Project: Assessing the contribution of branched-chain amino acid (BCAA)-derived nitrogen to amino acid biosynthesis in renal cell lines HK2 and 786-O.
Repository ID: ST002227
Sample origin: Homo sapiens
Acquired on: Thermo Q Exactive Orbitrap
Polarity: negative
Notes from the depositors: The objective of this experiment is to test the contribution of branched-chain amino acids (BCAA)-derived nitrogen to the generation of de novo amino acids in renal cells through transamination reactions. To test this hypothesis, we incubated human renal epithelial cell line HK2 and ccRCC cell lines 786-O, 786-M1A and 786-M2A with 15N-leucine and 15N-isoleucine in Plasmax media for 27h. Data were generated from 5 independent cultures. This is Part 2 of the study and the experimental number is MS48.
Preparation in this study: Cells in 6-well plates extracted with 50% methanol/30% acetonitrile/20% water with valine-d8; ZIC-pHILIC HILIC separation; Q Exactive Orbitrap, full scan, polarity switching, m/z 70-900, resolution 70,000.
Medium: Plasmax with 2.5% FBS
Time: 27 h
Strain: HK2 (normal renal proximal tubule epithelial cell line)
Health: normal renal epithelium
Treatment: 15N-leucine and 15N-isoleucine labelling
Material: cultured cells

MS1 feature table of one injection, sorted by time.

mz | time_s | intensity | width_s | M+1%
155.946 | 516 | 7.9e4 | 41 | -
132.923 | 516 | 7.2e4 | 70 | -
113.024 | 517 | 4.1e5 | 22 | -
80.917 | 519 | 1.6e5 | 9 | -
298.989 | 519 | 5.9e4 | 23 | -
129.092 | 520 | 6.2e5 | 20 | -
78.919 | 520 | 1.6e5 | 48 | -
211.001 | 520 | 1.0e5 | 15 | -
218.032 | 520 | 9.2e4 | 30 | -
351.961 | 521 | 7.3e4 | 11 | -
285.989 | 522 | 1.0e5 | 11 | -
409.018 | 524 | 6.1e4 | 10 | -
176.009 | 524 | 5.9e4 | 13 | -
245.996 | 525 | 1.4e5 | 15 | -
202.033 | 525 | 1.1e5 | 16 | -
157.123 | 526 | 1.1e6 | 16 | -
89.024 | 526 | 6.8e5 | 43 | -
76.970 | 526 | 2.6e5 | 41 | -
358.135 | 526 | 1.3e5 | 13 | -
303.054 | 526 | 1.1e5 | 10 | -
101.024 | 527 | 3.4e5 | 8 | -
300.129 | 527 | 1.8e5 | 16 | -
281.072 | 527 | 1.1e5 | 9 | -
94.993 | 527 | 9.4e4 | 29 | -
180.025 | 527 | 9.2e4 | 13 | -
294.178 | 527 | 8.4e4 | 67 | -
84.009 | 529 | 4.5e5 | 51 | -
203.028 | 529 | 3.9e5 | 13 | -
219.185 | 529 | 9.3e4 | 43 | -
200.053 | 529 | 8.4e4 | 11 | -
387.037 | 529 | 6.8e4 | 9 | -
96.977 | 530 | 2.6e5 | 24 | -
293.015 | 530 | 2.5e5 | 15 | 21
158.043 | 530 | 2.2e5 | 18 | -
294.012 | 530 | 2.1e5 | 14 | -
119.048 | 530 | 1.2e5 | 16 | -
328.124 | 530 | 1.1e5 | 10 | -
174.008 | 530 | 9.5e4 | 18 | -
166.051 | 530 | 8.5e4 | 191 | -
140.032 | 530 | 7.9e4 | 10 | -
376.091 | 530 | 7.2e4 | 15 | -
212.053 | 530 | 5.9e4 | 10 | -
196.028 | 530 | 5.7e4 | 9 | -
212.834 | 531 | 4.4e5 | 139 | -
369.992 | 531 | 4.1e5 | 15 | 16
114.936 | 531 | 2.3e5 | 78 | -
351.982 | 531 | 1.1e5 | 13 | -
349.161 | 531 | 7.1e4 | 14 | -
265.047 | 532 | 9.3e5 | 9 | 6
76.970 | 532 | 2.6e5 | 13 | -
118.046 | 532 | 2.1e5 | 9 | -
144.111 | 532 | 1.3e5 | 104 | -
118.064 | 532 | 1.0e5 | 11 | -
298.096 | 532 | 1.0e5 | 14 | -
287.029 | 532 | 9.4e4 | 10 | -
383.113 | 532 | 8.3e4 | 15 | -
327.021 | 532 | 7.8e4 | 9 | -
260.128 | 532 | 7.6e4 | 56 | -
290.087 | 534 | 1.4e5 | 18 | -
79.956 | 534 | 6.5e4 | 13 | -
581.021 | 534 | 6.2e4 | 9 | -
428.068 | 534 | 6.1e4 | 6 | -
129.092 | 535 | 6.9e5 | 34 | -
208.984 | 535 | 6.0e5 | 29 | -
417.187 | 535 | 3.0e5 | 45 | 32
216.830 | 535 | 1.9e5 | 79 | -
239.059 | 535 | 1.5e5 | 105 | -
118.038 | 535 | 1.2e5 | 11 | -
223.133 | 535 | 1.1e5 | 103 | -
434.025 | 535 | 9.4e4 | 7 | -
118.056 | 535 | 8.2e4 | 15 | -
173.045 | 535 | 6.1e4 | 13 | -
199.133 | 535 | 5.9e4 | 18 | -
121.029 | 536 | 8.0e5 | 47 | -
308.098 | 536 | 4.6e5 | 20 | 16
84.009 | 536 | 4.4e5 | 16 | -
126.011 | 536 | 4.0e5 | 6 | -
123.991 | 536 | 1.8e5 | 16 | -
272.007 | 536 | 1.7e5 | 19 | -
116.934 | 536 | 1.3e5 | 83 | -
364.091 | 536 | 1.2e5 | 18 | -
334.080 | 536 | 1.0e5 | 11 | -
412.043 | 536 | 9.7e4 | 11 | -
306.099 | 536 | 5.8e4 | 11 | -
124.002 | 537 | 5.5e5 | 13 | -
124.000 | 537 | 2.5e5 | 16 | -
123.989 | 537 | 1.3e5 | 11 | -
366.108 | 537 | 8.3e4 | 20 | -
100.040 | 537 | 6.1e4 | 24 | -
124.020 | 539 | 3.2e5 | 13 | -
298.971 | 539 | 2.8e5 | 18 | 20
123.969 | 539 | 1.2e5 | 18 | -
335.095 | 539 | 1.2e5 | 22 | -
124.014 | 539 | 1.1e5 | 20 | -
106.980 | 539 | 1.1e5 | 18 | -
690.010 | 539 | 1.1e5 | 11 | -
124.046 | 539 | 9.8e4 | 15 | -
221.149 | 539 | 9.6e4 | 123 | -
184.061 | 539 | 6.7e4 | 20 | -
415.102 | 539 | 6.7e4 | 6 | -
